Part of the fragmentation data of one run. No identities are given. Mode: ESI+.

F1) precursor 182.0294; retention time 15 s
113.964, 31; 116.966, 138; 130.982, 208; 144.998, 148; 156.998, 76; 158.017, 54; 159.014, 999; 160.014, 37

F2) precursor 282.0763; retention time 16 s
54.021, 33; 84.960, 62; 194.141, 42; 202.912, 237; 210.093, 48; 220.923, 75; 222.112, 52; 230.907, 76; 238.087, 663; 258.903, 394; 282.076, 999

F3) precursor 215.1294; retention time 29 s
84.960, 36; 121.028, 34; 123.024, 163; 176.933, 66; 193.948, 108; 194.944, 999; 212.954, 65

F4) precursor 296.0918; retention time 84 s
68.055, 25; 103.108, 24; 113.042, 23; 216.891, 43; 234.901, 40; 244.887, 198; 268.061, 35; 272.880, 148; 285.795, 28; 296.092, 999

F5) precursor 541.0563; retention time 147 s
72.975, 70; 108.045, 130; 140.103, 62; 156.012, 999; 215.991, 67; 268.985, 65; 271.033, 573; 308.108, 62; 311.326, 84; 324.821, 66; 347.050, 63; 431.718, 63; 464.514, 63

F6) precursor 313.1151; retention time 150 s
156.011, 42; 212.060, 36; 212.097, 44; 238.087, 137; 239.090, 196; 240.092, 496; 266.081, 112; 283.079, 143; 284.082, 999; 285.085, 168; 313.116, 492

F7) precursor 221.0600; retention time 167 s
107.061, 17; 108.068, 42; 169.063, 16; 185.082, 175; 186.090, 489; 187.094, 17; 221.059, 999

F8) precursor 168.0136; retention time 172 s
84.960, 239; 102.970, 48; 116.966, 221; 129.986, 39; 130.982, 518; 139.982, 90; 144.002, 47; 144.998, 999; 145.998, 50

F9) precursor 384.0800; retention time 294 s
82.103, 21; 84.889, 22; 84.960, 23; 123.970, 23; 201.858, 25; 261.753, 25; 292.086, 54; 298.076, 33; 316.085, 220; 328.086, 140; 334.096, 120; 346.097, 160; 384.076, 999

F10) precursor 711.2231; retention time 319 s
316.086, 148; 334.097, 53; 370.061, 57; 398.092, 999; 399.095, 78; 416.102, 301

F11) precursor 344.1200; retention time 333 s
262.204, 35; 319.090, 127; 321.106, 999; 321.141, 68; 344.122, 177

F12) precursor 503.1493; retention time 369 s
121.029, 999; 122.033, 41; 243.194, 31; 409.108, 164; 503.148, 348

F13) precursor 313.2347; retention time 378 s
57.070, 35; 84.960, 56; 86.047, 32; 174.901, 37; 188.144, 31; 192.911, 63; 210.922, 37; 220.907, 49; 248.901, 187; 266.911, 44; 268.097, 586; 286.108, 367; 308.900, 40; 310.688, 31; 313.235, 999

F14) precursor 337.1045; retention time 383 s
51.970, 42; 64.087, 46; 82.072, 55; 84.960, 55; 292.234, 61; 337.103, 999

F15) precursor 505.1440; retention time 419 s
121.029, 999; 123.024, 241; 194.005, 47; 411.105, 322; 505.145, 473

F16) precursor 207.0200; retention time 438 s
84.960, 33; 115.964, 999; 116.972, 55; 133.975, 407; 156.991, 67; 165.991, 60; 184.002, 122

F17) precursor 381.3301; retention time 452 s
77.939, 30; 96.125, 33; 109.084, 35; 129.048, 155; 145.043, 177; 300.726, 37; 363.321, 56; 381.330, 999

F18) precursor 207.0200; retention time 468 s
115.964, 999; 116.972, 59; 133.975, 404; 156.991, 67; 165.991, 63; 184.002, 115

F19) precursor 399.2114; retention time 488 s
57.070, 476; 107.968, 60; 115.964, 306; 117.960, 353; 133.975, 117; 135.970, 240; 206.879, 65; 206.901, 73; 249.942, 69; 335.824, 70; 338.069, 66; 352.889, 80; 399.213, 999

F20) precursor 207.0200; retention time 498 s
115.964, 999; 116.972, 57; 133.975, 391; 156.991, 70; 165.991, 65; 184.002, 119

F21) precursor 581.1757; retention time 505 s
84.028, 64; 97.076, 64; 123.024, 160; 127.897, 64; 178.113, 70; 197.060, 999; 411.104, 532; 457.131, 78; 518.487, 77; 581.178, 326

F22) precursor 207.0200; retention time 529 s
115.964, 999; 116.972, 57; 133.975, 399; 156.991, 74; 165.991, 66; 184.002, 127

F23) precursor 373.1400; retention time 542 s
196.975, 629; 214.986, 370; 219.991, 999; 238.002, 392; 261.018, 55; 332.116, 100

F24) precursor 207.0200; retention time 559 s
115.964, 999; 116.972, 60; 133.975, 405; 156.991, 74; 165.991, 69; 184.002, 126

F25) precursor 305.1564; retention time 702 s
63.908, 28; 64.978, 39; 90.977, 177; 91.067, 29; 189.030, 33; 199.037, 33; 247.908, 34; 278.237, 39; 305.157, 999

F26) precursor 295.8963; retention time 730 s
63.047, 40; 113.964, 97; 131.975, 42; 144.068, 46; 208.884, 57; 216.892, 390; 218.869, 51; 231.899, 49; 234.902, 271; 243.890, 62; 244.861, 140; 244.886, 999; 253.881, 289; 271.843, 54; 272.855, 93; 272.881, 411

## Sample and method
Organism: Mus musculus
Instrument: Q Exactive
Study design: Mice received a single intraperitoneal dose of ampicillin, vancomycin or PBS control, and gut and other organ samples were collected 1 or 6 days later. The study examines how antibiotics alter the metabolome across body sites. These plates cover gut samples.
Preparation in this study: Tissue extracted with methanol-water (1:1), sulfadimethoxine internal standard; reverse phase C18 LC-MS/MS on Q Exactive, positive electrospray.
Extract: methanol-water (1:1)
Method: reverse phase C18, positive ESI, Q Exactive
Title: ABX 3D Mouse Plates 1-16
